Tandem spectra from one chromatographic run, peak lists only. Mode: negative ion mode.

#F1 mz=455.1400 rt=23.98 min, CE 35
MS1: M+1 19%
#mz;Abundance (%)
247.0436;6
273.2038;7
289.0106;3
299.1807;2
321.2698;7
333.2426;4
337.2143;11
339.1124;100
365.0678;2
366.9879;8
369.4265;2
370.3663;6
371.4018;3
390.9832;9
392.0826;7
393.1185;4
398.9088;3
409.2800;10
411.3428;3
437.0311;7
445.7502;3

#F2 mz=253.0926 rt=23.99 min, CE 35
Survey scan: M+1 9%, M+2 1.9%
#mz;Abundance (%)
98.9649;9
99.9383;4
114.9886;14
124.9674;6
153.9161;8
191.9698;10
207.1139;26
208.1353;100
209.0641;42
209.9741;19
222.1863;9
234.0036;10

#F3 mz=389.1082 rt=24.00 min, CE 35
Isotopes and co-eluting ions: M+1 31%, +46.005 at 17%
#mz;Abundance (%)
113.1517;3
118.9966;11
138.9979;15
142.9959;7
149.1715;3
181.0851;11
227.0775;21
233.2262;5
249.0592;10
250.2904;3
255.0603;3
271.1137;17
273.1628;31
285.0811;4
311.0391;4
313.2343;7
329.0936;5
343.2557;100
345.0306;11
347.1108;3
360.9671;3
370.9583;28

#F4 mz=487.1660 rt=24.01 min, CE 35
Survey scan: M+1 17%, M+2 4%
#mz;Abundance (%)
256.2315;3
291.0229;11
298.7361;4
307.0903;6
311.0548;8
316.8920;5
331.0673;5
333.1778;5
339.3669;4
341.1514;7
343.1935;13
353.0662;16
369.3835;40
370.1617;41
371.2245;100
387.0865;5
389.0555;12
396.9770;9
441.1625;37
443.1261;36
450.8826;7
468.8127;11

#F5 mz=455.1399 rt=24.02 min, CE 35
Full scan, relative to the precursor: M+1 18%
#mz;Abundance (%)
208.9546;2
273.2567;4
319.1559;2
323.2284;2
337.1775;2
339.2753;100
353.4272;3
367.3366;4
369.3690;5
370.3444;3
383.3826;8
385.4503;3
407.0534;2
409.2319;16
411.0229;5
437.1380;5

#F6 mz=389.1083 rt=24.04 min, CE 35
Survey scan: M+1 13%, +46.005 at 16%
#mz;Abundance (%)
113.0315;12
119.0238;16
138.9219;35
142.9518;6
161.1650;8
163.0122;5
176.9742;19
181.0979;7
189.0698;14
209.0533;8
227.0651;27
233.2719;5
249.1520;23
255.2792;8
261.3248;4
271.0338;8
273.0952;47
313.1851;9
341.1353;5
343.1234;100
344.9808;10
371.1375;25

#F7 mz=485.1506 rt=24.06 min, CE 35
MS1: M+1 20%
#mz;Abundance (%)
143.0666;6
205.0107;11
243.2344;18
291.1230;14
304.9255;18
307.1621;19
325.2949;21
327.2322;20
332.0383;7
333.0261;7
341.2334;6
343.2858;19
370.1756;28
371.2388;100
389.0612;86
397.2541;9
421.3839;45
425.1966;13
427.9515;12
441.1779;52
469.2368;63
470.0818;10

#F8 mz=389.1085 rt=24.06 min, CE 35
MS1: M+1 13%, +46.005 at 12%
#mz;Abundance (%)
118.9599;11
130.9817;7
137.8951;4
139.0525;43
142.9839;9
148.9567;8
176.7990;4
181.1573;4
189.2328;6
203.0251;4
209.0872;14
227.0938;27
249.1466;28
255.0856;8
271.2041;9
273.1188;39
313.1677;4
328.8658;6
343.0818;100
345.1474;4
355.1577;8
371.0477;17

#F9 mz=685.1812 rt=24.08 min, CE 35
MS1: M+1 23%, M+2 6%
#mz;Abundance (%)
217.1247;2
259.2187;2
303.1754;11
321.1389;6
345.1388;13
363.2073;16
437.1365;4
479.2095;7
497.2112;4
521.2643;33
539.1237;19
569.1384;10
581.2027;16
625.2641;100
640.9811;4
666.6339;17
667.3011;94

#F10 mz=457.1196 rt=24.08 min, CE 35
#mz;Abundance (%)
339.2963;2
341.1639;100
369.2471;2
411.0851;8
439.1239;3

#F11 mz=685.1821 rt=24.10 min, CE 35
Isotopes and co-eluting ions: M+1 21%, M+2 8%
#mz;Abundance (%)
302.9550;7
321.1812;9
333.1672;2
345.1897;6
363.0792;6
479.1938;5
521.3199;17
527.0987;2
539.1050;7
569.2696;6
581.2427;26
625.2170;100
667.1841;92

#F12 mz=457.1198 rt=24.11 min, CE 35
#mz;Abundance (%)
341.2207;100
369.1244;3
394.6938;2
410.3355;2
411.1629;7
439.1593;4

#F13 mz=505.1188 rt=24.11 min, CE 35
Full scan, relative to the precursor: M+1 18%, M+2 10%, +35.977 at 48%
#mz;Abundance (%)
191.0611;2
274.9215;2
296.9720;3
309.1030;8
315.1039;3
337.2259;4
342.2137;3
387.1698;6
389.1158;100
415.1894;5
429.1294;4
459.1586;18
460.6853;4
461.5321;2
463.3767;2
469.1043;2

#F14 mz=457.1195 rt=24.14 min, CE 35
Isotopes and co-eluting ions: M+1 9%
#mz;Abundance (%)
294.8637;2
341.1746;100
411.0627;14
439.4974;3

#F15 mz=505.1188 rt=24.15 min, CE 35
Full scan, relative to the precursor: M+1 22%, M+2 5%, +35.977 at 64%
#mz;Abundance (%)
256.7230;3
279.0450;4
287.1532;4
297.1784;5
308.9939;4
329.2576;2
351.0306;2
365.1922;3
389.1848;100
399.3024;4
415.2681;6
425.2358;3
459.0006;15
460.1900;2
487.2295;2

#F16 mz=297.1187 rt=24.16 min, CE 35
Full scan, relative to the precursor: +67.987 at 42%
#mz;Abundance (%)
114.9679;20
181.0403;5
251.1247;100
253.0623;3

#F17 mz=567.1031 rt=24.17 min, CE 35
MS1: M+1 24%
#mz;Abundance (%)
165.0105;3
209.1035;7
225.0026;8
307.0918;10
325.0898;22
339.1722;100
381.2082;36
411.1100;5
453.1425;5
523.2247;3
549.4064;6

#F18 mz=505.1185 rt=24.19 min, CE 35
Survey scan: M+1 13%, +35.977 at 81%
#mz;Abundance (%)
162.9582;2
165.1466;2
297.2309;7
309.1518;7
323.1362;3
339.2874;4
351.2320;3
371.2433;4
375.2006;4
383.3388;2
389.1747;100
413.3840;8
459.0690;15
461.1420;4
486.6539;3

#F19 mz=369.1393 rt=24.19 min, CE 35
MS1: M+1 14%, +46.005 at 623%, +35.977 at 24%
#mz;Abundance (%)
112.9018;5
124.9293;4
130.8961;4
148.9472;4
161.0240;15
207.1028;11
233.0448;7
237.0479;100
249.1211;9
252.9061;3
293.2144;9
323.1224;9
325.0392;2
351.0575;6

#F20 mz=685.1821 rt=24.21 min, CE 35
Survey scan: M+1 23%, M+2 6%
#mz;Abundance (%)
217.0755;4
303.0297;8
303.9948;3
321.1966;6
322.0675;6
345.2720;8
346.1576;6
362.9802;4
437.1765;5
479.2577;2
480.2712;2
521.2108;10
522.2808;21
538.9532;12
540.2680;8
581.3617;15
582.3214;13
625.2091;23
626.1601;56
642.6708;4
667.1741;62
668.2828;100

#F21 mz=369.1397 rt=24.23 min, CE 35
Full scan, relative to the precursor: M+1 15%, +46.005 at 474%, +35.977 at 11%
#mz;Abundance (%)
112.9870;3
124.9592;2
131.0314;3
142.9621;2
148.8898;4
161.0202;17
207.1251;11
233.0846;4
237.0809;100
249.1255;6
293.1583;7
323.1630;11
351.2477;2

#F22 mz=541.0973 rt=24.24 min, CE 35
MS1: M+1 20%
#mz;Abundance (%)
199.0102;7
257.0868;17
323.0219;7
327.1839;10
345.2137;33
377.1870;33
387.2385;22
393.1309;8
399.0944;10
411.0502;18
413.1902;8
419.1279;6
431.1959;9
439.3268;6
453.3109;6
457.2019;31
463.2916;8
475.1823;100
489.3041;26
505.3485;9
507.2642;54
523.1668;93

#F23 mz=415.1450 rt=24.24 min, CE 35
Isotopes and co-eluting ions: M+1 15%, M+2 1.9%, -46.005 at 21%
#mz;Abundance (%)
370.2948;100

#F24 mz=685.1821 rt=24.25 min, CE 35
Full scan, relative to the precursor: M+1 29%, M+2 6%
#mz;Abundance (%)
303.1709;7
304.1801;2
321.1169;5
322.0351;3
345.0360;6
363.2397;4
437.1709;2
479.4243;7
521.1492;14
522.1819;13
539.1936;9
540.1722;6
581.2739;11
582.3226;16
625.2160;14
626.2442;30
642.1030;3
667.2293;40
668.1740;100

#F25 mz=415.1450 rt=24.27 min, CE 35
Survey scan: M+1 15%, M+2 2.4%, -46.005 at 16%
#mz;Abundance (%)
369.2727;100

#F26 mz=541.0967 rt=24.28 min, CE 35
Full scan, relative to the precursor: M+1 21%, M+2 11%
#mz;Abundance (%)
199.0203;9
255.0347;7
257.1517;15
275.0961;6
323.1008;6
327.2621;13
345.2279;30
377.2366;27
387.3241;16
399.3020;6
411.1245;23
437.2765;7
439.1799;12
445.1795;8
457.3204;36
463.3513;8
465.1243;11
475.2368;99
489.2141;21
495.1974;7
507.1646;63
523.0287;100

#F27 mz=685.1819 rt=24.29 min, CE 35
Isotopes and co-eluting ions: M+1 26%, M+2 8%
#mz;Abundance (%)
216.9923;3
303.1195;7
321.0520;11
345.1174;7
346.0718;3
363.1005;5
364.2637;4
437.0900;3
521.1695;21
522.2324;10
539.0987;9
540.2104;9
581.2488;18
582.2745;10
625.2187;24
626.2643;14
644.2262;3
667.2119;88
668.2895;100

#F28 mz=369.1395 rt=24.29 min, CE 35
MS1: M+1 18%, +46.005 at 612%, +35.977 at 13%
#mz;Abundance (%)
112.9355;6
124.9921;4
142.9789;4
158.9589;3
160.9724;22
190.9373;3
207.0993;23
233.1098;4
237.0423;100
249.1478;10
293.2905;3
323.1257;17

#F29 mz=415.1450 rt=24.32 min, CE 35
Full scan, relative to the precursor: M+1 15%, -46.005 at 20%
#mz;Abundance (%)
369.2043;100

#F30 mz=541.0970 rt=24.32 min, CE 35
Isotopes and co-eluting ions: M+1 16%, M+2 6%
#mz;Abundance (%)
198.9342;6
257.1776;12
275.2046;6
323.1016;6
327.1788;14
345.2407;27
377.1122;26
387.2036;14
399.0466;13
411.2285;33
413.1541;4
431.2185;7
439.3043;12
445.3093;5
457.1529;38
463.2328;6
465.1838;8
474.7727;16
475.3883;92
489.0966;22
507.2411;60
523.2202;100

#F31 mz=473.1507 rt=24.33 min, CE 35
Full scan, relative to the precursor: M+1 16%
#mz;Abundance (%)
200.9612;3
222.0814;2
265.0469;37
268.9381;2
279.2698;3
313.1721;3
336.8971;10
339.2803;3
340.2811;7
341.0874;10
343.0687;19
387.3686;2
389.2676;40
395.0801;6
409.0891;24
427.1168;100
429.2201;12
441.3723;3
455.4713;29

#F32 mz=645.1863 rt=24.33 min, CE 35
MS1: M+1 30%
#mz;Abundance (%)
321.1327;2
381.1623;2
421.1158;2
435.0707;4
453.2625;16
471.3883;4
513.2409;46
525.1597;3
553.3084;2
567.2220;37
585.1997;100
603.3552;11
613.3642;3

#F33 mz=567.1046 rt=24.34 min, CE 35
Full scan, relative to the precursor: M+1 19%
#mz;Abundance (%)
165.1569;2
209.0805;14
225.0245;5
307.0667;12
325.0332;21
339.0820;100
381.1812;26
410.8375;6
453.0731;3
521.0327;3
523.2801;3
549.3643;4

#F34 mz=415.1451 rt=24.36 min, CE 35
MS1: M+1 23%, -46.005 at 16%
#mz;Abundance (%)
369.2929;100

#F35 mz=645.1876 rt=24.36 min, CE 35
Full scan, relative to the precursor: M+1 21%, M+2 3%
#mz;Abundance (%)
381.1648;4
393.2775;2
435.2402;4
453.2678;17
513.2129;40
567.2454;34
585.3366;100
603.3032;9
613.3853;2

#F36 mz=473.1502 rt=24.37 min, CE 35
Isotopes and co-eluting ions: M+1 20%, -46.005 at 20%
#mz;Abundance (%)
132.9070;3
191.1556;3
264.9413;8
268.1375;2
304.8660;4
311.2475;2
339.3571;3
340.2803;6
341.1658;33
345.3086;2
357.3465;7
372.4307;4
383.1627;5
389.2205;42
409.2199;11
427.1701;100
429.1074;9
430.0764;4
444.8685;2
455.2692;8

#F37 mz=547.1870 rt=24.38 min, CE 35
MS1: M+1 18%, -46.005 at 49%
#mz;Abundance (%)
243.2472;6
265.3030;5
347.1215;10
369.2013;9
385.3572;11
392.9846;4
409.3580;7
413.0400;4
431.0729;17
449.1449;10
451.1375;8
456.9461;26
459.3258;18
462.9559;11
471.3630;6
473.6719;8
487.1339;15
501.2132;100
503.2870;41
509.4968;4
529.2497;15
537.2574;7

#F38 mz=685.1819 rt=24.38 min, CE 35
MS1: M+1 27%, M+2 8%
#mz;Abundance (%)
216.9079;5
286.1179;4
305.0890;3
321.0995;4
322.2864;4
323.1847;6
345.1371;4
346.8402;3
363.0884;4
365.1447;3
439.2711;4
511.1810;3
521.4218;4
522.1491;8
523.1153;11
582.2222;17
583.2768;21
626.4124;6
627.3030;6
643.3776;3
668.1463;66
669.3321;100

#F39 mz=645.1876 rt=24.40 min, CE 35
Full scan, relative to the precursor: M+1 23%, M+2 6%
#mz;Abundance (%)
381.1922;2
435.1342;4
453.1808;13
471.2531;2
513.2342;36
525.2847;3
543.3307;3
567.2499;28
585.2377;100
603.2916;10
613.2526;5
627.2914;2

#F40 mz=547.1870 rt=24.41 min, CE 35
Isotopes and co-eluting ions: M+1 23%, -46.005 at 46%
#mz;Abundance (%)
219.1953;4
231.2392;2
275.2143;5
309.0422;7
355.1391;3
397.4583;8
413.1588;4
414.9126;3
423.1869;3
431.2814;8
449.2031;7
457.3181;10
461.4341;7
483.1436;7
486.8742;17
501.2313;100
502.9292;20
511.5341;8
519.2187;4
529.1514;12

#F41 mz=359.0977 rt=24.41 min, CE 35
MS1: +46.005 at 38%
#mz;Abundance (%)
112.9831;24
118.8904;33
130.9370;3
134.8846;4
136.1024;3
137.8993;5
153.0988;8
161.0420;2
177.0574;3
179.0303;32
196.9980;100
227.0207;5
249.1464;2
255.3003;2
275.2221;5
283.1684;2
295.2949;3
299.2659;3
312.9752;12
315.2430;11
322.8994;2
341.1061;20

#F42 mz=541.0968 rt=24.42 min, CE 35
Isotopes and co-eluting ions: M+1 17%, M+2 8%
#mz;Abundance (%)
257.2123;21
327.1560;11
328.2509;11
345.1003;18
346.2227;28
377.0960;22
378.1378;27
411.2551;12
412.2402;22
440.2122;10
457.3151;20
458.1242;29
474.2000;14
475.3863;44
476.3396;100
489.1352;10
490.2248;28
506.1407;11
507.2603;21
508.2215;59
523.2318;36
524.2479;97

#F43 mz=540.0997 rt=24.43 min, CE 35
#mz;Abundance (%)
233.0083;4
256.2136;6
274.0937;4
326.0318;7
344.1100;22
345.2063;7
360.2031;9
376.1724;23
386.1747;12
387.1522;5
410.2020;18
412.3118;6
430.3265;8
438.0667;9
456.1893;31
462.0782;4
463.9874;6
474.2842;100
488.1663;20
504.2411;4
506.2277;46
522.0917;60

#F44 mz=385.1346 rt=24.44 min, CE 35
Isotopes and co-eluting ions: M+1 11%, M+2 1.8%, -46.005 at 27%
#mz;Abundance (%)
339.2012;100

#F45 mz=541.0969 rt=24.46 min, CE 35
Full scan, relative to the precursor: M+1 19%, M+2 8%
#mz;Abundance (%)
323.0983;7
345.2886;19
346.2538;16
377.2188;15
378.1481;20
387.1595;9
388.2688;14
411.1059;18
412.2090;19
440.1635;9
458.3347;39
464.2223;9
474.3450;8
475.2881;27
476.3047;87
490.1395;45
496.3110;7
506.1926;11
507.5357;20
508.2653;63
523.3347;22
524.1773;100

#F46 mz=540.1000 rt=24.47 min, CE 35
#mz;Abundance (%)
198.8945;10
255.9986;11
326.2702;14
343.9893;32
345.2220;10
376.1178;31
377.1968;8
386.1854;10
387.2080;6
392.1007;7
410.0943;32
420.3087;7
430.2752;11
438.2741;12
456.2037;39
464.1215;7
473.5753;7
474.2216;100
488.2748;29
504.0082;7
506.2524;60
522.1557;92

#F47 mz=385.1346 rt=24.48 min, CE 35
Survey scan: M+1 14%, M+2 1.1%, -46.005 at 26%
#mz;Abundance (%)
339.1556;100

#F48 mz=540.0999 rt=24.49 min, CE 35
#mz;Abundance (%)
256.1002;13
257.1069;9
322.0494;7
326.2042;17
344.1789;23
376.0793;19
386.1151;17
398.2691;4
410.2446;20
411.1546;10
412.2948;13
430.2946;8
438.2928;9
456.1742;41
462.3784;6
464.1516;7
474.2045;100
488.3052;25
504.0971;7
506.2416;46
522.1602;80
523.1776;5

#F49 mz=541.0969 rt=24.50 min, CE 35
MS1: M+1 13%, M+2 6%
#mz;Abundance (%)
257.1454;10
345.1552;14
346.2269;17
377.2270;19
378.1886;24
388.2111;12
411.1140;10
412.1536;25
440.2642;16
457.2575;18
458.2147;40
466.1133;10
474.1823;11
475.2354;41
476.3251;100
489.1076;10
490.2633;17
505.9962;9
507.1458;14
508.3006;54
523.2172;29
524.1829;95

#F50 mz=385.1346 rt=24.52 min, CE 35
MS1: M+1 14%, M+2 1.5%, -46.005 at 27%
#mz;Abundance (%)
339.1651;100

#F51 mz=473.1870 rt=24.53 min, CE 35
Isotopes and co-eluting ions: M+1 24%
#mz;Abundance (%)
133.0481;17
169.1078;5
183.1777;4
193.1751;3
227.2641;18
263.0659;8
265.0607;12
295.1506;5
301.3160;5
339.0998;17
340.2251;5
341.2933;17
379.1522;7
387.2513;10
389.3344;29
393.1628;15
409.2612;7
427.0656;100
427.6904;7
429.1277;7
453.0841;6
455.1444;22

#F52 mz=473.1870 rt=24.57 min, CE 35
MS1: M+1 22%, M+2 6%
#mz;Abundance (%)
132.9803;35
166.8884;8
175.0547;8
176.8437;7
227.1341;26
231.2037;8
264.9783;15
277.2272;13
278.7313;12
280.8051;7
287.1928;8
336.8864;20
340.3238;6
341.3426;13
343.1636;11
369.0853;22
387.3465;9
389.2513;59
393.2719;12
408.9172;7
427.2197;100
455.1411;32

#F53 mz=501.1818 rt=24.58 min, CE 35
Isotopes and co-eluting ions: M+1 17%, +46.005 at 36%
#mz;Abundance (%)
161.0997;35
174.9606;12
178.9630;8
233.0477;13
307.1091;10
329.2530;29
339.2233;100
367.1024;26
383.1555;18
386.2690;12
396.1397;10
409.1142;17
411.1624;11
419.4843;9
423.4160;18
440.9669;16
453.9624;10
455.3397;68
457.1820;59
483.2150;83
484.4539;18
492.1570;14

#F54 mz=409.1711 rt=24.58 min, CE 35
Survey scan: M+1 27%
#mz;Abundance (%)
275.0634;4
363.2425;100
365.1866;6
391.2276;3

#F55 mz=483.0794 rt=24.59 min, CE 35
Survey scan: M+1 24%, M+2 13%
#mz;Abundance (%)
199.1067;13
233.0750;5
275.0106;4
287.1055;15
327.2531;6
329.2383;8
353.1396;8
355.3023;5
361.2662;18
372.2493;5
373.2003;61
399.3412;9
404.4137;9
405.2356;22
416.0999;11
417.2740;74
421.0023;8
437.3208;4
438.4535;21
439.2498;100
449.3008;5
465.2154;18

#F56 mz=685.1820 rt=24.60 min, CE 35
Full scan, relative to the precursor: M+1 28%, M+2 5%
#mz;Abundance (%)
303.1518;6
321.0761;5
344.9900;5
363.0797;3
521.2405;17
539.1746;8
581.3281;20
625.2972;6
667.2755;100

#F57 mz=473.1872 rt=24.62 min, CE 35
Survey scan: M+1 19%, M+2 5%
#mz;Abundance (%)
133.1497;42
147.1031;5
175.1922;6
245.0799;7
273.2278;6
287.1788;10
311.1956;8
318.9217;18
331.1332;4
346.8992;17
361.2105;6
366.9695;4
381.0511;28
385.3682;7
389.0731;13
409.1678;23
411.8676;5
425.0885;5
427.1218;100
428.9923;5
430.1151;4
455.2642;13

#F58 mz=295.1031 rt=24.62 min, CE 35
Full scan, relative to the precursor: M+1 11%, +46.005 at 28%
#mz;Abundance (%)
251.1881;100

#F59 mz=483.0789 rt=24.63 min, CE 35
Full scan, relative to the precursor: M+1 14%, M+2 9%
#mz;Abundance (%)
199.0493;11
233.0567;4
243.0790;4
265.0428;6
287.2014;10
327.1733;3
329.2311;6
353.1202;7
355.2269;6
361.1501;25
372.2477;7
373.1782;52
399.0219;6
404.1353;3
405.0989;31
416.3861;15
417.2767;61
421.1250;5
438.2454;19
439.2320;100
449.0772;6
465.1496;22

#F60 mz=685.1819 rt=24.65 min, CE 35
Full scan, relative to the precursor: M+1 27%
#mz;Abundance (%)
303.0251;4
321.1094;5
345.0407;3
363.0276;2
521.2177;18
539.1837;9
581.2898;13
625.1823;5
667.1910;100

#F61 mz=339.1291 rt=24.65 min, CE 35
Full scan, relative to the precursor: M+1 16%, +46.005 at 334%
#mz;Abundance (%)
161.0238;8
207.0383;100
293.1014;5

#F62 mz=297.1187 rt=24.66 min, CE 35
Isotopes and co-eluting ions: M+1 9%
#mz;Abundance (%)
251.1245;100

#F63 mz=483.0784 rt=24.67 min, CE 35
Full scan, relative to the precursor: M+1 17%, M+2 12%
#mz;Abundance (%)
155.1041;4
199.0726;12
264.9885;4
287.1116;12
327.2149;8
329.1163;12
352.3237;5
353.1193;10
355.1862;5
361.2104;22
372.3948;11
373.2389;72
399.2377;7
405.2442;31
416.2502;12
417.2063;77
421.2026;6
438.1640;21
439.1476;100
449.2114;6
464.2986;7
465.1103;26

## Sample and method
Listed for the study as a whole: Petroselinum crispum, blank sample
Acquired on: LTQ-FT (Thermo Fisher Scientific)
Run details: cultivar: Paramount; treatment: cultivation shelf grown, 15N labeled; organism: Petroselinum crispum; tissue: shoot
Title: LC-MS analysis of parsley
